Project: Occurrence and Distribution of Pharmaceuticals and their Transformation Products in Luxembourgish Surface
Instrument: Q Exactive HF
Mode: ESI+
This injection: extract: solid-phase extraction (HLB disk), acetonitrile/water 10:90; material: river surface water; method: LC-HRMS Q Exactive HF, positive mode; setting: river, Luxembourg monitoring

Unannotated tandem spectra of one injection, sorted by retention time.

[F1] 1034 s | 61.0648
| ProductMz | RelativeIntensity |
| ----- | ----- |
| 61.011 | 1 |
| 61.040 | 31 |
| 61.065 | 100 |
| 61.087 | 1 |

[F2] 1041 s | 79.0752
| ProductMz | RelativeIntensity |
| ----- | ----- |
| 61.011 | 36 |
| 62.018 | 8 |
| 62.990 | 4 |
| 63.998 | 100 |

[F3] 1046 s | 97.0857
| ProductMz | RelativeIntensity |
| ----- | ----- |
| 55.018 | 57 |
| 55.054 | 58 |
| 64.934 | 32 |
| 67.054 | 51 |
| 69.045 | 100 |
| 69.070 | 75 |
| 79.054 | 97 |
| 81.045 | 30 |
| 81.064 | 27 |
| 88.085 | 35 |

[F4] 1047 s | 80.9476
| ProductMz | RelativeIntensity |
| ----- | ----- |
| 53.039 | 22 |
| 63.006 | 19 |
| 65.993 | 59 |
| 79.054 | 100 |
| 80.948 | 48 |

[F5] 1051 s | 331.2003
| ProductMz | RelativeIntensity |
| ----- | ----- |
| 85.065 | 1 |
| 95.085 | 1 |
| 98.984 | 29 |
| 100.988 | 1 |
| 109.101 | 1 |
| 116.994 | 1 |
| 131.010 | 1 |
| 131.085 | 1 |
| 145.101 | 1 |
| 149.096 | 1 |
| 157.101 | 1 |
| 159.117 | 1 |
| 161.096 | 1 |
| 173.095 | 1 |
| 174.992 | 2 |
| 176.989 | 3 |
| 185.133 | 1 |
| 195.112 | 1 |
| 197.091 | 3 |
| 197.128 | 2 |
| 201.127 | 1 |
| 203.106 | 1 |
| 211.146 | 1 |
| 213.126 | 1 |
| 225.123 | 21 |
| 239.140 | 1 |
| 239.179 | 1 |
| 240.146 | 11 |
| 267.173 | 1 |
| 285.184 | 3 |
| 295.169 | 1 |
| 295.204 | 1 |
| 313.142 | 1 |
| 313.178 | 2 |
| 313.215 | 2 |
| 331.202 | 100 |

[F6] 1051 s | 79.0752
| ProductMz | RelativeIntensity |
| ----- | ----- |
| 61.011 | 36 |
| 62.018 | 7 |
| 62.990 | 3 |
| 63.998 | 100 |
| 74.096 | 1 |

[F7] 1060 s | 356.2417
| ProductMz | RelativeIntensity |
| ----- | ----- |
| 62.982 | 53 |
| 132.907 | 12 |
| 199.070 | 15 |
| 200.073 | 19 |
| 209.117 | 26 |
| 237.111 | 90 |
| 240.027 | 100 |
| 255.121 | 16 |
| 256.136 | 39 |
| 300.089 | 19 |
| 311.185 | 23 |
| 338.141 | 34 |
| 338.180 | 14 |

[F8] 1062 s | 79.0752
| ProductMz | RelativeIntensity |
| ----- | ----- |
| 61.011 | 37 |
| 62.018 | 8 |
| 62.990 | 4 |
| 63.998 | 100 |

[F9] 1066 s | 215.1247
| ProductMz | RelativeIntensity |
| ----- | ----- |
| 71.934 | 1 |
| 74.096 | 2 |
| 81.070 | 1 |
| 95.085 | 2 |
| 131.085 | 1 |
| 142.004 | 1 |
| 145.101 | 3 |
| 150.013 | 1 |
| 157.101 | 1 |
| 159.080 | 1 |
| 159.116 | 3 |
| 167.794 | 1 |
| 169.101 | 2 |
| 171.116 | 1 |
| 173.096 | 2 |
| 173.132 | 3 |
| 187.148 | 2 |
| 197.095 | 1 |
| 197.132 | 2 |
| 215.125 | 100 |

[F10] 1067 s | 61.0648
| ProductMz | RelativeIntensity |
| ----- | ----- |
| 61.040 | 25 |
| 61.065 | 100 |
| 61.087 | 1 |

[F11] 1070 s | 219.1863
| ProductMz | RelativeIntensity |
| ----- | ----- |
| 82.944 | 1 |
| 94.065 | 2 |
| 95.049 | 1 |
| 95.085 | 1 |
| 121.101 | 1 |
| 137.071 | 1 |
| 141.000 | 1 |
| 145.101 | 1 |
| 159.116 | 1 |
| 161.132 | 1 |
| 173.132 | 1 |
| 175.148 | 1 |
| 177.091 | 1 |
| 201.127 | 1 |
| 201.163 | 1 |
| 219.186 | 100 |

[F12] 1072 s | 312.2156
| ProductMz | RelativeIntensity |
| ----- | ----- |
| 57.070 | 5 |
| 81.070 | 6 |
| 114.877 | 5 |
| 129.083 | 6 |
| 142.938 | 100 |
| 143.938 | 7 |
| 161.003 | 6 |
| 190.204 | 5 |
| 206.152 | 5 |
| 208.074 | 20 |
| 210.120 | 6 |
| 221.116 | 9 |
| 250.177 | 12 |
| 252.020 | 9 |
| 261.002 | 5 |
| 270.031 | 7 |
| 294.159 | 6 |
